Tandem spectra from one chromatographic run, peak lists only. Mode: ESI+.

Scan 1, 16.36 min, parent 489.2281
383.178 | 100 / 369.202 | 77 / 293.073 | 67 / 229.132 | 36 / 471.410 | 33 / 104.972 | 30 / 377.305 | 30 / 247.058 | 22 /
119.017 | 20 / 265.149 | 19 / 207.264 | 17 / 233.109 | 15 / 209.105 | 13 / 231.122 | 9 / 173.116 | 7 / 203.124 | 7 /
453.434 | 7 / 367.348 | 6 / 263.189 | 5 / 480.863 | 5 / 472.472 | 5 / 185.049 | 4 / 136.990 | 4 / 197.191 | 4 /
431.371 | 4 / 335.312 | 3 / 281.203 | 3 / 429.443 | 3 / 433.209 | 3 / 111.007 | 3 / 215.199 | 3 / 144.981 | 3 /
142.954 | 2 / 147.066 | 2 / 223.065 | 2 / 239.205 | 2

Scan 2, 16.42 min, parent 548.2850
505.234 | 100 / 133.086 | 22 / 487.222 | 18 / 291.234 | 10 / 407.257 | 10 / 121.065 | 9 / 292.236 | 9 / 293.239 | 8 /
165.091 | 8 / 385.277 | 7 / 166.094 | 7 / 248.210 | 6 / 425.270 | 5 / 134.090 | 5 / 90.062 | 5 / 247.207 | 5 /
147.082 | 4 / 92.073 | 4 / 446.824 | 4 / 297.063 | 3 / 450.410 | 3 / 141.920 | 3 / 209.117 | 3 / 287.307 | 3 /
531.334 | 3 / 426.736 | 3 / 288.718 | 3

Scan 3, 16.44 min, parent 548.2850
531.429 | 100 / 487.340 | 28 / 530.497 | 21 / 505.359 | 16 / 405.304 | 4 / 461.512 | 3 / 529.688 | 3 / 539.682 | 3 /
488.396 | 2 / 435.418 | 2

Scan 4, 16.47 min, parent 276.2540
192.110 | 100 / 191.107 | 60 / 206.126 | 42 / 233.883 | 14 / 216.968 | 13 / 136.086 | 13 / 232.288 | 13 / 188.774 | 12 /
198.176 | 12 / 169.840 | 11

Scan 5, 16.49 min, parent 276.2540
115.114 | 100 / 259.163 | 43 / 192.151 | 41 / 258.248 | 24 / 71.102 | 15 / 204.107 | 14 / 206.233 | 13 / 230.254 | 12 /
135.087 | 11 / 205.156 | 11 / 191.029 | 6 / 171.026 | 6 / 203.204 | 6 / 183.000 | 6 / 85.110 | 5 / 143.176 | 5 /
216.191 | 5 / 164.098 | 5 / 234.094 | 5 / 235.068 | 5 / 101.080 | 4 / 185.228 | 4 / 129.109 | 4 / 123.041 | 4 /
241.186 | 3 / 188.110 | 3 / 149.104 | 3 / 161.086 | 3 / 244.217 | 3 / 133.088 | 3 / 221.194 | 3 / 177.865 | 2 /
149.960 | 2 / 111.150 | 2

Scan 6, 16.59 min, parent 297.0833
281.037 | 100 / 279.214 | 94 / 219.120 | 53 / 261.262 | 25 / 137.070 | 15 / 151.144 | 13 / 108.985 | 10 / 123.134 | 8 /
205.152 | 7 / 177.171 | 7 / 165.176 | 6 / 193.245 | 5 / 181.185 | 5 / 167.103 | 5 / 179.109 | 5 / 119.025 | 5 /
129.018 | 4 / 81.062 | 4 / 223.256 | 4 / 265.242 | 4 / 191.120 | 4 / 141.039 | 4 / 241.144 | 4 / 157.179 | 4 /
211.115 | 4 / 95.057 | 4 / 97.118 | 3 / 135.059 | 3 / 237.265 | 3 / 169.067 | 3 / 163.125 | 3 / 253.268 | 3 /
175.069 | 3 / 133.085 | 3 / 239.246 | 2 / 153.061 | 2

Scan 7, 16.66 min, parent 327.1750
169.027 | 100 / 207.129 | 87 / 309.240 | 38 / 251.004 | 28 / 214.147 | 16 / 205.062 | 15 / 267.167 | 11 / 225.093 | 9 /
137.000 | 8 / 249.072 | 7 / 209.152 | 7 / 70.089 | 6 / 291.285 | 5 / 221.177 | 5 / 269.225 | 5 / 151.044 | 5 /
105.059 | 5 / 133.046 | 4 / 299.110 | 4 / 285.180 | 4 / 231.123 | 4 / 281.148 | 3 / 124.074 | 3 / 174.947 | 3 /
155.136 | 3 / 295.280 | 3 / 139.026 | 3 / 177.054 | 2 / 112.967 | 2 / 255.246 | 2 / 271.205 | 2 / 123.021 | 2 /
170.158 | 2 / 253.253 | 2 / 136.014 | 2

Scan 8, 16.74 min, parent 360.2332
342.370 | 100 / 343.269 | 78 / 315.146 | 57 / 299.339 | 48 / 344.242 | 43 / 304.289 | 39 / 275.243 | 25 / 177.126 | 21 /
330.246 | 19 / 244.099 | 19 / 173.064 | 17 / 140.057 | 15 / 316.242 | 13 / 163.208 | 11 / 201.890 | 11 / 165.172 | 11 /
123.166 | 9 / 197.201 | 9 / 256.131 | 8 / 131.112 | 8 / 209.154 | 7 / 191.148 | 7 / 88.044 | 7 / 110.924 | 7 /
254.138 | 6 / 283.329 | 6 / 297.874 | 5 / 332.282 | 5 / 255.209 | 5 / 318.948 | 5 / 285.047 | 4 / 312.258 | 4 /
147.081 | 4 / 216.113 | 4 / 287.330 | 4 / 155.161 | 4

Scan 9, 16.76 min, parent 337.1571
319.291 | 100 / 291.340 | 12 / 295.223 | 11 / 277.328 | 10 / 263.260 | 9 / 301.336 | 8 / 281.266 | 7 / 320.251 | 7 /
279.181 | 6 / 223.220 | 5 / 123.125 | 5 / 225.177 | 5 / 305.041 | 5 / 165.123 | 4 / 191.234 | 4 / 239.092 | 4 /
221.197 | 4 / 203.091 | 3 / 235.235 | 3 / 206.184 | 3 / 197.127 | 3 / 249.181 | 3 / 284.218 | 3 / 209.184 | 3 /
181.131 | 3 / 195.240 | 2 / 251.145 | 2 / 318.117 | 2 / 167.180 | 2 / 253.928 | 2 / 183.188 | 2

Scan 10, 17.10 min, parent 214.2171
196.086 | 100 / 158.050 | 45 / 140.867 | 28 / 157.071 | 27 / 179.068 | 22 / 98.858 | 18 / 167.887 | 17 / 128.113 | 15 /
114.083 | 7 / 81.028 | 6 / 197.200 | 5 / 123.971 | 4

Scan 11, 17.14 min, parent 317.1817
118.012 | 100 / 116.997 | 78 / 299.253 | 34 / 119.050 | 24 / 195.139 | 13 / 194.159 | 8 / 300.284 | 7 / 196.230 | 6 /
193.136 | 4 / 197.157 | 3 / 261.299 | 3 / 255.251 | 3 / 122.132 | 3 / 205.166 | 3 / 285.278 | 3 / 273.274 | 2 /
233.248 | 2 / 271.321 | 2 / 219.263 | 2

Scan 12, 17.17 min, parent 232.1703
215.051 | 100 / 174.137 | 26 / 172.979 | 19 / 161.122 | 17 / 162.144 | 14 / 124.981 | 8 / 91.030 | 7 / 172.039 | 6 /
214.122 | 6 / 150.125 | 4

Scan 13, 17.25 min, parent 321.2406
303.233 | 100 / 209.150 | 17 / 285.329 | 15 / 304.311 | 12 / 279.202 | 11 / 123.084 | 11 / 275.273 | 11 / 263.233 | 11 /
265.168 | 10 / 235.233 | 10 / 137.170 | 9 / 245.125 | 9 / 181.113 | 7 / 163.160 | 7 / 195.102 | 6 / 109.085 | 6 /
133.077 | 6 / 139.070 | 6 / 261.006 | 5 / 149.069 | 5 / 225.151 | 4 / 253.189 | 4 / 260.073 | 4 / 165.206 | 4 /
264.050 | 4 / 223.259 | 4 / 125.089 | 4 / 177.219 | 4 / 237.248 | 4 / 218.123 | 4 / 191.095 | 4 / 251.292 | 3 /
305.088 | 3 / 205.055 | 3 / 167.070 | 3 / 151.077 | 3

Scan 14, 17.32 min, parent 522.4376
505.424 | 100 / 289.171 | 26 / 145.056 | 18 / 504.244 | 14 / 433.281 | 9 / 361.224 | 8 / 217.160 | 4 / 461.233 | 2

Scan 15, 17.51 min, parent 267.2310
249.211 | 100 / 211.164 | 13 / 151.124 | 13 / 123.062 | 12 / 169.170 | 9 / 109.111 | 8 / 183.121 | 7 / 235.236 | 7 /
179.214 | 7 / 137.127 | 6 / 155.043 | 6 / 121.131 | 5 / 138.991 | 5 / 250.251 | 5 / 194.147 | 5 / 125.151 | 5 /
69.057 | 4 / 133.033 | 4 / 212.950 | 3 / 237.258 | 3 / 95.082 | 3 / 135.171 | 3 / 119.143 | 3 / 97.069 | 3 /
127.110 | 2 / 105.126 | 2 / 111.131 | 2 / 167.174 | 2

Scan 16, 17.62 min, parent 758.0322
184.083 | 100 / 341.122 | 30 / 281.090 | 30 / 698.725 | 25 / 503.327 | 23 / 429.332 | 21 / 673.278 | 20 / 667.740 | 19 /
740.530 | 18 / 675.580 | 15 / 739.603 | 15 / 716.643 | 15 / 640.355 | 13 / 741.493 | 13 / 618.688 | 12 / 687.589 | 11 /
494.375 | 11 / 699.400 | 10 / 712.592 | 10 / 502.444 | 9 / 215.182 | 9 / 585.361 | 8 / 299.278 | 8 / 445.259 | 8 /
409.341 | 7 / 208.172 | 7 / 646.636 | 7 / 411.437 | 7 / 265.010 | 6 / 485.371 | 6 / 550.100 | 6 / 541.431 | 6 /
263.278 | 6 / 474.752 | 6 / 722.204 | 6 / 638.621 | 5

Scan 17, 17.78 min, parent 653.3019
635.291 | 100 / 579.228 | 98 / 523.165 | 29 / 581.243 | 11 / 391.070 | 10 / 597.238 | 8 / 447.135 | 6 / 525.182 | 5 /
541.172 | 4 / 593.242 | 4 / 653.293 | 3 / 393.086 | 2

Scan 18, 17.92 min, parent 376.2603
358.299 | 100 / 359.297 | 68 / 302.336 | 58 / 293.335 | 34 / 341.234 | 32 / 294.354 | 30 / 292.168 | 28 / 222.239 | 27 /
331.279 | 26 / 320.214 | 23 / 313.208 | 20 / 333.406 | 17 / 314.228 | 14 / 317.329 | 13 / 195.113 | 13 / 265.135 | 11 /
343.383 | 10 / 301.285 | 10 / 348.298 | 9 / 311.789 | 9 / 271.290 | 9 / 360.332 | 9 / 303.308 | 9 / 204.186 | 9 /
335.220 | 8 / 316.139 | 8 / 290.950 | 7 / 273.300 | 7 / 235.177 | 7 / 289.184 | 7 / 285.192 | 6 / 241.248 | 6 /
287.089 | 6 / 216.184 | 5 / 203.174 | 5 / 239.222 | 5

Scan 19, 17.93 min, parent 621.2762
621.275 | 100 / 565.213 | 100 / 509.151 | 13 / 433.118 | 13 / 377.056 | 6 / 184.073 | 2

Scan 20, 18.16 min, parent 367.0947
349.315 | 100 / 309.127 | 77 / 340.168 | 26 / 307.187 | 16 / 241.184 | 15 / 348.208 | 12 / 195.173 | 12 / 325.225 | 10 /
339.273 | 10 / 308.374 | 7 / 295.189 | 6 / 237.135 | 5 / 267.142 | 5 / 311.306 | 4 / 303.378 | 4 / 193.168 | 4 /
265.327 | 4 / 181.082 | 4 / 140.027 | 4 / 153.145 | 4 / 223.112 | 4 / 199.086 | 3 / 139.161 | 3 / 191.168 | 3 /
245.211 | 3 / 254.305 | 3 / 332.262 | 3 / 293.241 | 3 / 253.263 | 3 / 358.329 | 3 / 306.282 | 3 / 121.015 | 2 /
321.154 | 2 / 209.098 | 2 / 149.030 | 2 / 210.183 | 2

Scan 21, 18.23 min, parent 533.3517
515.450 | 100 / 475.333 | 32 / 516.476 | 27 / 524.865 | 22 / 505.912 | 19 / 449.274 | 18 / 430.203 | 14 / 295.739 | 14 /
433.472 | 13 / 470.274 | 13 / 448.222 | 12 / 473.273 | 11 / 489.445 | 10 / 419.413 | 10 / 413.267 | 10 / 235.139 | 10 /
369.443 | 9 / 443.371 | 9 / 354.292 | 9 / 373.347 | 8 / 379.669 | 8 / 405.484 | 8 / 501.389 | 8 / 479.533 | 8 /
204.093 | 7 / 459.392 | 7 / 215.128 | 7 / 476.682 | 7 / 324.762 | 6 / 295.022 | 6 / 380.294 | 6 / 427.414 | 6 /
488.156 | 6 / 313.167 | 5 / 299.298 | 5 / 385.290 | 5

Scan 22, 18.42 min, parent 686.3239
669.489 | 100 / 430.971 | 37 / 668.844 | 26 / 641.408 | 23 / 601.221 | 22 / 255.247 | 14 / 477.430 | 14 / 429.174 | 14 /
287.227 | 11 / 626.454 | 9 / 670.158 | 8 / 621.527 | 8 / 308.998 | 8 / 473.744 | 8 / 643.263 | 7 / 627.775 | 7 /
610.439 | 7 / 587.560 | 7 / 674.269 | 6 / 512.593 | 6 / 535.378 | 6 / 519.261 | 6 / 185.017 | 5 / 301.168 | 5 /
628.461 | 5 / 667.980 | 5 / 660.084 | 5 / 274.258 | 4 / 501.336 | 4 / 520.404 | 4 / 529.345 | 4 / 243.255 | 4 /
657.126 | 4 / 580.067 | 3 / 199.107 | 3 / 447.257 | 3

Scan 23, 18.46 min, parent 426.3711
409.455 | 100 / 418.046 | 46 / 408.400 | 38 / 381.452 | 18 / 323.146 | 14 / 363.301 | 11 / 367.430 | 8 / 313.357 | 7 /
391.424 | 5 / 185.227 | 4 / 273.229 | 4 / 295.331 | 4 / 213.225 | 4 / 125.035 | 4 / 380.376 | 3 / 395.394 | 3 /
383.329 | 3 / 225.258 | 3 / 366.203 | 3 / 320.191 | 3 / 399.337 | 3 / 393.418 | 3 / 369.400 | 3 / 341.123 | 3 /
237.287 | 2 / 392.425 | 2 / 309.230 | 2 / 337.261 | 2

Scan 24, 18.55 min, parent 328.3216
328.325 | 100 / 310.297 | 31 / 311.245 | 18 / 252.950 | 9 / 283.194 | 7 / 250.745 | 5 / 104.073 | 5 / 270.198 | 3 /
293.789 | 3 / 272.205 | 3 / 301.301 | 3 / 252.033 | 2 / 177.074 | 2 / 268.153 | 2 / 226.201 | 2 / 286.163 | 2 /
128.095 | 2 / 216.189 | 2 / 254.154 | 2 / 202.131 | 2 / 219.100 | 2 / 228.241 | 1 / 140.139 | 1 / 175.016 | 1 /
285.093 | 1 / 213.141 | 1 / 209.219 | 1 / 224.053 | 1 / 157.084 | 1 / 239.150 | 1 / 155.117 | 1 / 105.059 | 1

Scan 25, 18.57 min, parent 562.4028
545.642 | 100 / 551.928 | 41 / 544.503 | 39 / 504.582 | 33 / 518.291 | 32 / 530.711 | 31 / 506.429 | 29 / 556.156 | 25 /
473.478 | 25 / 502.482 | 24 / 477.347 | 24 / 362.331 | 22 / 488.268 | 21 / 450.458 | 19 / 496.053 | 18 / 511.507 | 18 /
553.977 | 18 / 416.362 | 17 / 337.284 | 17 / 482.353 | 17 / 421.291 | 16 / 264.949 | 16 / 243.119 | 15 / 379.386 | 15 /
521.288 | 14 / 123.166 | 14 / 463.864 | 13 / 262.186 | 13 / 490.524 | 13 / 302.709 | 12 / 155.096 | 12 / 359.372 | 12 /
299.198 | 12 / 432.435 | 11 / 146.068 | 11 / 375.937 | 10

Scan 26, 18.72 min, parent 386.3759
328.322 | 100 / 283.265 | 57 / 128.953 | 34 / 321.153 | 23 / 217.156 | 19 / 361.437 | 18 / 332.745 | 18 / 281.816 | 17 /
378.747 | 17

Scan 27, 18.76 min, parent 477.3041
421.275 | 100 / 459.338 | 98 / 419.347 | 53 / 460.382 | 50 / 420.363 | 38 / 417.371 | 29 / 365.223 | 21 / 477.310 | 20 /
397.420 | 16 / 434.308 | 15 / 291.224 | 14 / 345.263 | 13 / 433.326 | 13 / 469.019 | 12 / 416.185 | 11 / 415.312 | 10 /
377.770 | 10 / 283.228 | 9 / 223.217 | 8 / 102.093 | 8 / 364.145 | 8 / 458.180 | 7 / 143.144 | 7 / 439.348 | 7 /
406.220 | 7 / 432.652 | 7 / 333.289 | 6 / 341.188 | 6 / 271.262 | 6 / 395.937 | 6 / 389.365 | 6 / 436.250 | 5 /
351.327 | 5 / 233.250 | 5 / 404.366 | 5 / 253.255 | 5

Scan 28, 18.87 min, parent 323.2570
305.272 | 100 / 268.261 | 14 / 265.182 | 13 / 287.295 | 11 / 97.048 | 10 / 277.315 | 9 / 249.315 | 7 / 207.186 | 6 /
281.331 | 6 / 245.166 | 6 / 239.069 | 6 / 267.079 | 5 / 263.250 | 5 / 205.217 | 5 / 259.189 | 4 / 306.231 | 4 /
109.082 | 4 / 165.137 | 4 / 123.135 | 4 / 295.228 | 4 / 151.141 | 3 / 177.166 | 3 / 137.166 | 3 / 237.747 | 3 /
235.204 | 3 / 175.097 | 3 / 278.705 | 3 / 193.241 | 2 / 99.134 | 2 / 221.270 | 2 / 167.196 | 2 / 307.734 | 2 /
171.152 | 2 / 211.158 | 2

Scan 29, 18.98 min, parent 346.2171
207.149 | 100 / 311.206 | 73 / 233.213 | 21 / 283.321 | 13 / 258.299 | 9 / 202.100 | 7 / 329.298 | 6 / 220.158 | 5 /
224.181 | 5 / 234.217 | 5 / 163.203 | 5 / 309.939 | 5 / 230.271 | 5 / 187.028 | 5 / 265.168 | 5 / 170.195 | 4 /
290.297 | 4 / 284.350 | 4 / 300.355 | 3 / 272.329 | 3 / 256.230 | 3 / 248.241 | 3 / 240.218 | 3 / 226.154 | 3 /
209.088 | 2 / 193.155 | 2

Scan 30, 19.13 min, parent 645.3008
465.236 | 100 / 286.991 | 51 / 645.299 | 23

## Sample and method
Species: Homo sapiens
Acquired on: LTQ Orbitrap Velos
Material: primary lung fibroblasts
Method: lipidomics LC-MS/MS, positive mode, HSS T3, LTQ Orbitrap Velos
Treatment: mock infection (no virus)
Time: 48 h
Project: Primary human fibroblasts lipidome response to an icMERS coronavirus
